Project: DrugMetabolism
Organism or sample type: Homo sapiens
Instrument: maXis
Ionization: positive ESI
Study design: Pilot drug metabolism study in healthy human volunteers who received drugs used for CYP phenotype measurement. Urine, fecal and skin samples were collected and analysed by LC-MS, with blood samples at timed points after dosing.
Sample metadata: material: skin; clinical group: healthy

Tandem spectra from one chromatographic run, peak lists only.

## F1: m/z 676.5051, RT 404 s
365.136|100.00
117.086|55.22
337.104|48.17
175.130|36.99
173.152|32.03
115.107|30.62
233.170|22.47
366.137|13.24
291.214|10.09
101.090|8.57
115.071|8.00
231.194|7.91
234.178|6.27
338.104|6.03
203.163|5.86
116.109|5.58
174.140|5.45
159.138|4.63
176.129|4.47
99.073|4.39
465.340|4.18

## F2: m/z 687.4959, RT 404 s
175.131|100.00
117.086|91.55
214.153|75.49
233.173|72.95
115.107|67.77
173.150|64.79
101.090|47.24
108.081|40.11
185.131|30.62
166.125|28.08
231.190|27.93
137.104|26.59
157.118|26.15
115.071|24.82
243.176|22.89
272.196|20.51
427.298|16.64
87.039|16.49
371.242|16.05
81.025|15.31
99.074|14.86
291.227|14.11
176.133|13.96
543.382|13.07
425.305|12.63
118.091|11.89
234.176|11.44
685.439|11.29

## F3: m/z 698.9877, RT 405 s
698.989|100.00
617.462|8.60
438.287|7.07
117.083|6.95
696.018|6.95
283.263|6.60
696.517|6.48
467.318|4.30
417.225|3.83
524.339|3.77
563.387|3.71
166.124|3.59
243.173|3.59
175.129|3.48
273.186|3.42
272.196|3.36
389.262|3.30
305.871|3.24
697.004|3.24
177.116|3.12
214.155|3.12
186.120|3.07
525.365|3.07
697.455|3.01
675.466|2.89
157.118|2.83
555.370|2.83
337.104|2.77

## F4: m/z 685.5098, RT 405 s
117.086|100.00
173.150|84.28
175.130|74.02
214.153|69.38
115.107|57.42
185.130|46.75
243.173|43.41
233.174|38.57
272.192|35.01
137.103|33.33
108.082|33.13
231.192|30.62
195.145|27.25
99.074|22.44
683.975|20.54
87.040|19.29
543.385|17.82
291.214|16.98
115.069|16.77
116.108|16.77
272.697|15.93
231.159|15.72
81.025|15.52
157.117|15.52
166.125|15.52
359.259|15.52
551.451|14.88
101.092|14.47

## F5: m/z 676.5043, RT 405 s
365.135|100.00
117.086|55.81
175.130|49.49
173.151|41.75
115.106|40.67
337.103|40.43
233.171|39.92
366.138|12.65
115.071|10.38
174.154|9.84
291.214|9.68
231.194|8.33
176.137|7.70
101.091|7.42
234.176|6.76
99.074|6.30
349.260|6.22
203.164|5.60
338.110|4.41
157.119|4.16

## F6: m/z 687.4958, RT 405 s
117.087|100.00
214.153|78.03
175.130|68.55
185.134|64.79
173.151|55.18
233.173|50.54
108.080|38.09
243.176|37.60
115.107|30.47
81.025|30.08
115.072|29.17
157.119|25.51
137.103|25.42
166.124|24.93
101.092|21.46
301.217|20.08
291.213|18.01
87.038|17.70
272.194|17.21
186.122|15.43
215.154|14.83
231.193|13.55
195.144|13.16
174.158|11.77
99.076|11.38
685.439|9.59
483.351|9.10
369.260|8.91

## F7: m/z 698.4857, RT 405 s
698.485|100.00
696.512|9.72
617.458|8.18
696.010|4.82
186.123|3.74
438.283|3.42
173.149|2.33
233.178|2.24
467.319|2.17
81.023|2.04
612.928|2.04
447.297|2.01
273.192|1.95
409.252|1.92
214.155|1.85
618.462|1.82
680.466|1.76
563.372|1.73
175.125|1.69
505.339|1.69
289.238|1.60
193.773|1.57
305.862|1.57
116.110|1.53
359.259|1.53
191.101|1.50
337.272|1.50
215.153|1.47

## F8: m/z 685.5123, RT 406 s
173.150|100.00
117.086|88.96
175.130|73.49
233.172|56.05
115.107|55.37
214.152|52.34
137.103|30.32
81.025|28.34
185.130|27.29
166.124|25.46
243.176|25.20
115.071|24.67
231.191|24.15
101.089|20.47
108.080|18.12
272.197|16.54
291.215|13.51
485.346|12.34
174.154|12.21
87.038|11.81
176.131|11.81
159.136|11.55
301.219|11.42
195.145|11.16
367.273|10.76
543.383|9.45
425.309|9.32
135.096|8.92

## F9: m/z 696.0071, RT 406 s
617.456|100.00
214.154|32.42
389.258|32.42
81.023|31.27
137.104|30.13
679.461|29.74
618.466|28.56
693.595|28.56
215.145|27.42
409.769|27.03
447.303|25.49
233.173|24.33
243.176|24.33
467.811|24.33
496.326|21.62
273.183|18.92
438.288|18.53
244.161|18.15
117.083|17.37
344.895|17.37
351.214|16.21
272.191|15.83
330.243|15.44
439.756|15.06
542.370|15.06
99.077|14.28
115.106|14.28
295.158|14.28

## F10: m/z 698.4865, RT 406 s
698.486|100.00
696.009|12.07
617.458|9.58
696.512|7.04
173.149|5.29
214.155|4.46
267.170|3.49
115.109|3.05
618.465|3.03
247.828|2.56
272.201|2.49
409.265|2.02
117.087|1.97
283.266|1.91
99.075|1.84
448.298|1.80
186.119|1.78
438.288|1.65
669.948|1.60
325.208|1.56
228.814|1.54
467.310|1.54
175.131|1.52
273.188|1.52
248.159|1.43
389.261|1.43
137.105|1.41
243.175|1.36

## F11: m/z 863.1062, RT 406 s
175.130|100.00
117.085|92.19
302.208|90.09
215.142|86.18
505.335|83.89
244.164|82.28
447.298|78.17
186.122|75.05
273.187|73.97
621.418|68.90
737.502|66.89
563.379|63.62
679.458|59.38
795.541|51.27
389.261|47.83
331.222|42.26
853.587|40.45
233.173|35.64
680.467|35.50
677.454|30.52
157.116|26.46
448.300|25.56
87.038|25.42
99.075|24.51
302.708|24.06
115.071|23.16
796.549|22.71
854.595|21.20

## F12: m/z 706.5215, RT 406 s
365.135|100.00
117.085|30.57
366.138|24.30
175.130|19.96
115.106|18.99
283.260|18.03
233.170|17.83
173.150|8.87
99.075|7.81
704.480|7.33
704.966|6.37
291.220|5.79
328.175|5.50
115.068|5.40
171.137|5.21
305.869|5.01
247.044|4.92
108.080|4.82
325.212|4.53
349.263|4.44
704.763|4.44
118.086|4.24
311.307|4.24
704.836|4.24
194.777|4.05
